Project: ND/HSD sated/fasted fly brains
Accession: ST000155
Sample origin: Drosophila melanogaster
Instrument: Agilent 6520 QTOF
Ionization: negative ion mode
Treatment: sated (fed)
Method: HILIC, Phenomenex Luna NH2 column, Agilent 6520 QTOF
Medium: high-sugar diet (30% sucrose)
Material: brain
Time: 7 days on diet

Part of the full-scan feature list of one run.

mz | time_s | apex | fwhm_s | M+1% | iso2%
473.845 | 2057 | 1.6e3 | 82 | - | -
247.045 | 2057 | 1.1e3 | 6 | - | -
293.892 | 2057 | 9.0e2 | 27 | - | -
1031.981 | 2058 | 1.2e3 | 5 | - | -
176.930 | 2058 | 6.9e2 | 63 | - | -
807.991 | 2058 | 6.8e2 | 10 | - | -
727.994 | 2058 | 6.5e2 | 47 | - | -
285.047 | 2059 | 1.2e3 | 43 | - | -
209.932 | 2059 | 7.7e2 | 17 | - | -
212.916 | 2059 | 7.6e2 | 17 | - | -
435.085 | 2060 | 1.4e3 | 18 | - | -
214.914 | 2060 | 9.6e2 | 25 | - | -
536.804 | 2060 | 9.6e2 | 22 | - | -
150.936 | 2060 | 9.1e2 | 9 | - | -
193.054 | 2060 | 9.0e2 | 23 | - | -
517.856 | 2060 | 6.9e2 | 24 | - | -
208.069 | 2062 | 1.5e3 | 30 | - | -
535.806 | 2062 | 8.9e2 | 12 | - | -
199.168 | 2062 | 7.9e2 | 24 | - | -
518.846 | 2063 | 1.3e3 | 24 | - | -
370.870 | 2063 | 9.4e2 | 14 | - | -
227.202 | 2063 | 7.9e2 | 12 | - | -
121.030 | 2064 | 8.7e2 | 38 | - | -
138.938 | 2064 | 8.2e2 | 23 | - | -
311.907 | 2064 | 7.8e2 | 45 | - | -
205.161 | 2065 | 7.0e2 | 8 | - | -
194.902 | 2065 | 6.5e2 | 10 | - | -
247.048 | 2067 | 1.1e3 | 18 | - | -
374.853 | 2068 | 6.6e2 | 51 | - | -
194.939 | 2070 | 1.5e3 | 56 | - | -
285.102 | 2071 | 1.5e3 | 13 | - | -
234.922 | 2072 | 1.6e3 | 115 | - | -
156.948 | 2072 | 1.4e3 | 6 | - | -
440.869 | 2072 | 1.2e3 | 18 | - | -
152.933 | 2072 | 7.6e2 | 33 | - | -
285.097 | 2073 | 1.6e3 | 43 | - | -
272.879 | 2073 | 7.5e2 | 14 | - | -
192.903 | 2074 | 1.3e3 | 60 | - | -
518.850 | 2075 | 1.3e3 | 46 | - | -
150.935 | 2075 | 9.4e2 | 9 | - | -
98.952 | 2075 | 8.3e2 | 35 | - | -
114.926 | 2075 | 8.3e2 | 37 | - | -
458.829 | 2075 | 8.0e2 | 35 | - | -
209.067 | 2075 | 7.8e2 | 29 | - | -
417.072 | 2075 | 6.5e2 | 14 | - | -
138.942 | 2076 | 7.1e2 | 23 | - | -
193.055 | 2077 | 1.2e3 | 30 | - | -
370.866 | 2078 | 9.7e2 | 19 | - | -
253.020 | 2078 | 6.5e2 | 8 | - | -
192.902 | 2079 | 1.2e3 | 46 | - | -
370.868 | 2079 | 9.2e2 | 47 | - | -
435.081 | 2079 | 8.8e2 | 17 | - | -
177.039 | 2079 | 7.9e2 | 9 | - | -
199.170 | 2079 | 7.3e2 | 48 | - | -
723.478 | 2080 | 8.4e2 | 42 | 81 | -
227.202 | 2080 | 7.2e2 | 30 | - | -
455.834 | 2080 | 6.6e2 | 71 | - | -
310.899 | 2081 | 1.3e3 | 7 | - | -
253.022 | 2081 | 7.1e2 | 7 | - | -
958.974 | 2082 | 1.0e3 | 34 | - | -
330.919 | 2083 | 7.4e2 | 21 | - | -
415.875 | 2083 | 6.5e2 | 43 | - | -
214.915 | 2084 | 7.5e2 | 19 | - | -
143.107 | 2085 | 1.3e3 | 25 | - | -
293.893 | 2085 | 7.6e2 | 15 | - | -
257.924 | 2086 | 9.7e2 | 37 | - | -
311.903 | 2086 | 6.6e2 | 15 | - | -
177.042 | 2088 | 9.6e2 | 31 | - | -
274.880 | 2088 | 9.2e2 | 48 | - | -
535.811 | 2089 | 8.1e2 | 47 | - | -
536.807 | 2089 | 6.5e2 | 36 | - | -
287.913 | 2090 | 6.9e2 | 31 | - | -
247.044 | 2093 | 1.1e3 | 10 | - | -
691.970 | 2093 | 7.2e2 | 8 | - | -
120.037 | 2094 | 9.0e2 | 33 | - | -
259.916 | 2095 | 7.2e2 | 6 | - | -
129.091 | 2095 | 6.4e2 | 14 | - | -
356.994 | 2096 | 1.0e3 | 103 | - | -
440.873 | 2096 | 7.8e2 | 22 | - | -
196.903 | 2098 | 6.5e2 | 8 | - | -
310.901 | 2099 | 1.7e3 | 31 | - | -
247.050 | 2100 | 1.1e3 | 25 | - | -
456.831 | 2102 | 2.0e3 | 63 | - | -
259.921 | 2103 | 6.6e2 | 18 | - | -
285.046 | 2104 | 1.1e3 | 51 | - | -
364.890 | 2105 | 6.6e2 | 70 | - | -
312.908 | 2106 | 1.1e3 | 19 | - | -
958.979 | 2106 | 7.2e2 | 13 | - | -
156.947 | 2107 | 1.4e3 | 49 | - | -
212.074 | 2107 | 7.4e2 | 25 | - | -
311.907 | 2109 | 6.7e2 | 34 | - | -
283.264 | 2112 | 1.3e3 | 23 | - | -
723.473 | 2112 | 7.4e2 | 18 | - | -
338.896 | 2113 | 1.5e3 | 89 | - | -
194.940 | 2113 | 1.4e3 | 23 | - | -
186.973 | 2113 | 9.0e2 | 58 | - | -
435.082 | 2113 | 8.2e2 | 15 | - | -
212.913 | 2113 | 7.5e2 | 25 | - | -
270.881 | 2114 | 1.5e3 | 34 | - | -
358.879 | 2115 | 9.2e2 | 81 | - | -
293.891 | 2115 | 8.6e2 | 57 | - | -
193.054 | 2116 | 1.2e3 | 37 | - | -
150.936 | 2116 | 7.4e2 | 13 | - | -
247.047 | 2117 | 1.1e3 | 9 | - | -
134.972 | 2117 | 6.8e2 | 33 | - | -
194.938 | 2118 | 1.7e3 | 63 | - | -
285.099 | 2119 | 1.5e3 | 48 | - | -
330.916 | 2119 | 7.8e2 | 10 | - | -
535.806 | 2119 | 6.7e2 | 63 | - | -
234.923 | 2121 | 1.5e3 | 40 | - | -
536.802 | 2122 | 7.9e2 | 9 | - | -
235.183 | 2122 | 6.3e2 | 8 | - | -
114.927 | 2124 | 8.7e2 | 15 | - | -
192.903 | 2125 | 1.1e3 | 32 | - | -
440.872 | 2125 | 9.0e2 | 36 | - | -
253.020 | 2125 | 7.9e2 | 22 | - | -
1034.988 | 2125 | 6.5e2 | 34 | - | -
435.088 | 2126 | 7.1e2 | 5 | - | -
199.167 | 2126 | 6.7e2 | 9 | - | -
247.044 | 2129 | 9.9e2 | 7 | - | -
285.101 | 2130 | 1.3e3 | 11 | - | -
352.860 | 2131 | 1.1e3 | 7 | - | -
440.871 | 2132 | 8.2e2 | 72 | - | -
235.184 | 2132 | 7.9e2 | 19 | - | -
969.001 | 2132 | 6.9e2 | 54 | - | -
536.807 | 2132 | 6.8e2 | 10 | - | -
380.904 | 2132 | 6.4e2 | 9 | - | -
177.041 | 2133 | 8.0e2 | 24 | - | -
723.477 | 2133 | 7.4e2 | 17 | - | -
212.075 | 2133 | 6.5e2 | 12 | - | -
253.020 | 2134 | 8.2e2 | 7 | - | -
314.899 | 2134 | 6.8e2 | 8 | - | -
552.817 | 2134 | 6.7e2 | 34 | - | -
176.931 | 2134 | 6.4e2 | 15 | - | -
435.087 | 2136 | 1.0e3 | 12 | - | -
257.928 | 2136 | 7.5e2 | 11 | - | -
294.888 | 2137 | 7.0e2 | 34 | - | -
227.200 | 2137 | 6.8e2 | 30 | - | -
370.868 | 2137 | 6.7e2 | 11 | - | -
285.097 | 2138 | 1.4e3 | 5 | - | -
285.044 | 2138 | 1.2e3 | 14 | - | -
115.076 | 2138 | 9.7e2 | 53 | - | -
356.994 | 2138 | 7.3e2 | 29 | - | -
312.904 | 2139 | 1.0e3 | 8 | - | -
150.937 | 2141 | 6.9e2 | 38 | - | -
352.855 | 2142 | 1.0e3 | 34 | - | -
121.029 | 2143 | 9.9e2 | 25 | - | -
176.930 | 2143 | 8.2e2 | 13 | - | -
257.924 | 2144 | 1.0e3 | 44 | - | -
235.180 | 2144 | 8.2e2 | 16 | - | -
212.913 | 2144 | 6.9e2 | 10 | - | -
137.937 | 2146 | 6.5e2 | 32 | - | -
370.865 | 2148 | 7.1e2 | 10 | - | -
691.975 | 2150 | 1.8e3 | 7 | - | -
1031.982 | 2150 | 1.4e3 | 6 | - | -
727.994 | 2150 | 7.4e2 | 34 | - | -
247.048 | 2151 | 1.2e3 | 24 | - | -
261.061 | 2151 | 1.1e3 | 8 | - | -
120.038 | 2151 | 9.9e2 | 14 | - | -
807.988 | 2151 | 6.9e2 | 13 | - | -
199.169 | 2152 | 9.3e2 | 53 | - | -
380.903 | 2152 | 6.5e2 | 34 | - | -
138.939 | 2153 | 8.9e2 | 42 | - | -
141.017 | 2154 | 8.2e2 | 51 | - | -
214.912 | 2155 | 8.4e2 | 21 | - | -
209.070 | 2155 | 6.6e2 | 14 | - | -
233.043 | 2156 | 1.0e3 | 19 | - | -
370.868 | 2157 | 7.8e2 | 29 | - | -
338.898 | 2160 | 1.2e3 | 14 | - | -
235.182 | 2160 | 8.2e2 | 44 | - | -
121.028 | 2165 | 8.3e2 | 28 | - | -
177.038 | 2165 | 7.2e2 | 5 | - | -
287.912 | 2165 | 6.7e2 | 53 | - | -
285.047 | 2170 | 9.5e2 | 26 | - | -
311.905 | 2171 | 6.6e2 | 18 | - | -
318.886 | 2172 | 8.1e2 | 16 | - | -
283.264 | 2173 | 1.5e3 | 55 | - | -
247.048 | 2176 | 1.2e3 | 39 | - | -
177.043 | 2176 | 7.8e2 | 12 | - | -
257.922 | 2176 | 7.1e2 | 10 | - | -
435.082 | 2179 | 9.6e2 | 15 | - | -
214.910 | 2181 | 7.9e2 | 14 | - | -
314.902 | 2182 | 6.3e2 | 10 | - | -
192.901 | 2184 | 1.1e3 | 6 | - | -
358.877 | 2185 | 7.3e2 | 26 | - | -
285.043 | 2187 | 1.0e3 | 15 | - | -
214.914 | 2187 | 7.1e2 | 6 | - | -
120.038 | 2187 | 7.0e2 | 23 | - | -
417.069 | 2189 | 6.8e2 | 7 | - | -
177.039 | 2190 | 9.1e2 | 23 | - | -
253.020 | 2191 | 7.2e2 | 10 | - | -
288.912 | 2194 | 1.5e3 | 8 | - | -
274.883 | 2194 | 6.4e2 | 15 | - | -
208.067 | 2195 | 1.7e3 | 12 | - | -
234.921 | 2196 | 1.4e3 | 36 | - | -
249.026 | 2196 | 9.4e2 | 10 | - | -
257.923 | 2196 | 8.0e2 | 13 | - | -
212.072 | 2196 | 6.4e2 | 10 | - | -
150.937 | 2197 | 9.2e2 | 17 | - | -
233.042 | 2199 | 7.0e2 | 8 | - | -
380.903 | 2200 | 7.6e2 | 6 | - | -
412.822 | 2201 | 8.2e2 | 19 | - | -
120.037 | 2201 | 7.0e2 | 18 | - | -
352.856 | 2202 | 1.1e3 | 37 | - | -
318.890 | 2202 | 7.2e2 | 19 | - | -
199.169 | 2203 | 6.9e2 | 19 | - | -
209.067 | 2204 | 6.4e2 | 40 | - | -
312.910 | 2207 | 8.5e2 | 11 | - | -
335.903 | 2210 | 1.3e3 | 12 | - | -
